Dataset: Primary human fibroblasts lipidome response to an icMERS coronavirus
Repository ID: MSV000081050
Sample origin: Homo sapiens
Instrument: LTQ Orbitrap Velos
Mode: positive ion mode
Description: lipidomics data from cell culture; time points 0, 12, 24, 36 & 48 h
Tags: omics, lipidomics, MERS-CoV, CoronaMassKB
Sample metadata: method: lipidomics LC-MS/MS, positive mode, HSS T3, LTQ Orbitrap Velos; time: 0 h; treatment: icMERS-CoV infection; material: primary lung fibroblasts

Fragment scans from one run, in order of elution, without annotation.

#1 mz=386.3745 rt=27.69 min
#Peak m/z,I
100.9518,4
105.9582,3
165.1849,5
172.2240,4
175.8244,4
217.1231,6
297.2796,16
300.3271,15
324.3278,6
325.3296,100
380.8737,4

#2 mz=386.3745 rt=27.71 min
#Peak m/z,I
115.9453,5
201.1674,11
212.0240,5
217.1449,13
218.1601,12
261.0369,6
297.2952,4
300.6806,7
325.4018,100
326.1992,12
330.2568,16
341.3951,16
342.2909,5
345.3376,11
351.2086,8
368.3251,83
369.3792,36
377.7754,7

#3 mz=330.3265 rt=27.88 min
#Peak m/z,I
229.2485,10
245.2276,3
253.1129,5
255.0369,2
268.3339,7
270.3200,16
274.2861,3
294.3575,4
312.3288,58
313.3466,100

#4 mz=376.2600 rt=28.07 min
#Peak m/z,I
110.0297,4
123.9171,3
167.0013,4
191.0963,5
207.1104,3
236.2478,44
244.0073,3
250.2232,100
292.2784,4
297.1706,3
303.3392,4
320.2305,4
332.2909,4
335.2695,23
341.1665,9
346.8338,4
358.3277,44
359.3216,22

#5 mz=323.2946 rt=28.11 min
#Peak m/z,I
95.0853,66
97.1009,32
109.1011,100
111.1167,30
113.0596,80
123.0805,33
123.1168,92
137.0963,31
137.1327,84
141.0910,27
151.1483,65
155.1069,36
165.1638,37
179.1433,29
179.1797,26
277.2883,28
305.2843,51
323.2919,85

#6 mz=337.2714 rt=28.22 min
#Peak m/z,I
97.0999,5
123.1252,5
125.0530,3
137.0978,3
151.0798,3
165.0679,6
193.2065,6
225.2792,3
229.1814,3
235.2881,4
263.3090,3
277.2125,3
291.2674,12
301.3705,14
306.3376,4
307.2810,100
308.2552,3
319.3367,54

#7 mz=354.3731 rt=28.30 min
#Peak m/z,I
103.1134,25
111.1482,6
139.0876,5
150.0505,5
151.1157,5
168.1768,5
175.1537,16
235.2747,7
265.3351,4
266.2883,5
284.2571,8
291.3594,8
295.3441,15
309.3769,34
319.3159,100
323.3857,7
324.2642,4
335.2239,5

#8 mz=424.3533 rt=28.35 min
#Peak m/z,I
123.0641,6
140.0588,46
141.1471,11
291.0448,5
295.2585,4
302.3425,4
339.3344,9
349.3837,4
365.3593,8
368.3356,15
369.3548,4
377.4195,100
379.4577,10
380.4451,4
397.4235,6
406.3922,79
407.4096,97
408.3134,6

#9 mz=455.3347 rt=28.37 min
#Peak m/z,I
195.1229,21
201.1152,11
269.1950,8
288.1545,8
299.3406,8
307.2268,8
315.3442,8
352.4152,34
371.2661,9
382.2169,10
395.2769,74
396.2742,15
397.4833,9
399.3642,20
419.4777,10
437.3852,100
438.4011,32
447.0379,24

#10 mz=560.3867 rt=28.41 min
#Peak m/z,I
241.2801,12
287.2532,21
387.4481,17
415.2698,15
448.4296,12
473.3785,20
475.4272,17
498.6596,18
500.7077,20
501.5289,38
502.4730,31
515.6575,36
516.5605,21
525.4305,33
541.6957,14
542.6442,97
543.5153,100
552.0148,36

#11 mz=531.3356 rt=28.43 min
#Peak m/z,I
93.8594,12
196.1674,14
248.9387,13
287.7275,14
309.1628,23
314.0732,16
352.8771,17
403.1219,13
444.1112,12
446.3591,32
471.2768,15
472.2805,24
475.2594,100
497.1812,14
509.1964,14

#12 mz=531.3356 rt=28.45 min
#Peak m/z,I
239.1220,8
314.8413,9
391.3242,11
433.4759,10
443.3761,10
446.3650,39
449.4768,10
455.4677,11
457.4255,10
471.2756,27
472.4174,19
473.4048,16
474.3060,12
475.2750,100
485.5847,10
503.4233,9
513.3633,49
522.7787,25

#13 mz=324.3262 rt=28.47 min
#Peak m/z,I
95.0591,4
97.1087,4
109.1402,5
122.9989,10
137.0568,5
149.1473,5
163.1887,3
165.1987,4
167.1848,6
195.2166,5
209.1259,4
213.1783,4
223.1599,3
265.1970,7
269.2053,16
283.3246,3
289.3297,21
307.2909,100

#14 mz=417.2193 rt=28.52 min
#Peak m/z,I
297.2678,7
305.1860,9
315.2571,2
319.2717,8
333.3174,3
357.4387,3
358.6622,2
361.1772,100
363.2889,11
372.4207,4
375.2806,10
381.3348,3
399.3958,25
400.4019,4

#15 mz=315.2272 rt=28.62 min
#Peak m/z,I
117.0307,33
123.0121,5
163.0316,13
165.8542,6
181.0967,10
191.2320,11
193.1787,13
213.1729,9
231.2845,7
241.2152,13
244.1995,6
245.1016,7
253.2865,7
254.2808,8
259.1697,19
269.2186,35
297.0787,100
298.1877,31

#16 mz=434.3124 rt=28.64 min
#Peak m/z,I
135.8854,8
237.1382,10
276.2575,10
289.2042,10
291.2982,10
321.0452,9
349.3225,16
362.3262,9
374.4146,11
376.4213,11
385.2729,33
389.4045,12
393.3507,31
399.3178,9
416.4944,100
417.2816,26
425.6938,28
426.3813,9

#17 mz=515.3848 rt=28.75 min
#Peak m/z,I
329.3163,19
353.3351,7
375.4121,12
383.3104,8
389.1742,8
428.4340,9
429.9841,8
430.8875,7
441.2552,21
455.5383,36
457.4005,10
459.3765,13
465.5695,9
469.4688,26
479.4591,15
497.3086,100
498.4593,39
506.9899,7

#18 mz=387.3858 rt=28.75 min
#Peak m/z,I
324.3268,8
325.3297,23
326.3329,100
387.3853,26

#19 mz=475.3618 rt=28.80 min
#Peak m/z,I
109.1011,5
139.0754,4
149.1325,3
151.1483,3
152.1519,2
167.1433,3
195.1382,100
196.1416,69
332.1942,2
362.1599,4
363.1629,6
418.2222,4
419.2253,17
475.3588,2

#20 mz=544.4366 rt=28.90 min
#Peak m/z,I
363.1895,10
403.2144,21
413.4858,15
414.3801,14
442.4541,19
458.2066,22
459.2039,23
484.3197,24
485.3872,11
486.4109,22
487.5313,16
497.5549,28
499.7551,23
500.4475,18
508.4337,25
509.5354,60
526.3353,100
527.4839,95

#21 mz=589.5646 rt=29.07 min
#Peak m/z,I
164.8869,2
244.0684,3
291.1540,2
306.2548,100
352.3282,3
477.4791,3
495.5289,2
501.5013,4
502.4814,24
504.2946,5
505.3763,3
529.0662,3
530.1432,2
544.3090,2
553.4045,5
571.6515,20
572.4180,11
573.5428,6

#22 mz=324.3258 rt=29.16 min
#Peak m/z,I
81.1052,8
109.0167,11
137.1027,11
151.1995,13
156.1095,7
179.1931,17
212.0110,9
236.2600,11
263.7692,9
266.1903,8
267.2212,16
268.3289,14
279.2432,26
293.8725,16
296.2914,12
305.3172,25
306.3535,100
307.3135,29

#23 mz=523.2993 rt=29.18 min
#Peak m/z,I
116.9875,14
193.0453,10
221.0768,10
247.2363,2
297.1924,3
309.1785,8
325.2143,45
401.2211,100
445.3096,3
505.4023,5

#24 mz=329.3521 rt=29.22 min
#Peak m/z,I
119.0912,9
149.0479,7
175.0951,11
197.1587,6
209.0848,19
217.0944,30
245.0895,9
247.2925,7
251.0230,76
253.0433,99
255.2828,7
273.1152,84
274.2660,9
283.2010,8
284.2068,12
285.1310,6
311.2883,100
313.2170,8

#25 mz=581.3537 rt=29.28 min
#Peak m/z,I
323.2173,21
360.7148,18
399.2939,24
480.5085,14
499.4507,19
507.6609,25
518.9235,19
521.4379,32
522.9125,34
535.5045,13
545.5616,29
546.5430,18
551.1681,23
554.7999,18
562.7393,54
563.4871,100
564.6019,41
565.2933,15

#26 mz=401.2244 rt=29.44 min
#Peak m/z,I
283.2639,2
289.0994,2
311.2945,3
312.2984,8
313.3006,1
345.1618,26
346.1650,13
401.2242,100

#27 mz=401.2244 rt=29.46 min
#Peak m/z,I
249.7752,3
283.3383,16
291.1595,3
307.3067,3
311.3106,46
312.3255,95
313.3167,23
317.0116,3
321.2715,3
339.3326,3
342.4033,3
345.2205,100
346.2592,45
347.2070,4
356.2286,6
383.2871,4
384.3666,25
385.3947,25

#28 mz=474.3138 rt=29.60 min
#Peak m/z,I
331.2567,2
362.2316,12
418.3113,100
456.7570,11
457.4412,65

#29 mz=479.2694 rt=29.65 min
#Peak m/z,I
320.0919,8
321.1531,7
359.4406,14
391.4163,11
393.4605,8
419.4835,19
421.2783,10
423.3062,11
432.4196,6
433.4694,17
434.8766,11
437.2726,7
443.5174,11
456.3704,7
460.5446,33
461.4138,100
462.3353,33
468.0799,14

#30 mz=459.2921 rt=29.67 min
#Peak m/z,I
328.3579,3
346.1648,2
347.1665,3
402.2277,31
403.2310,100
459.2988,19
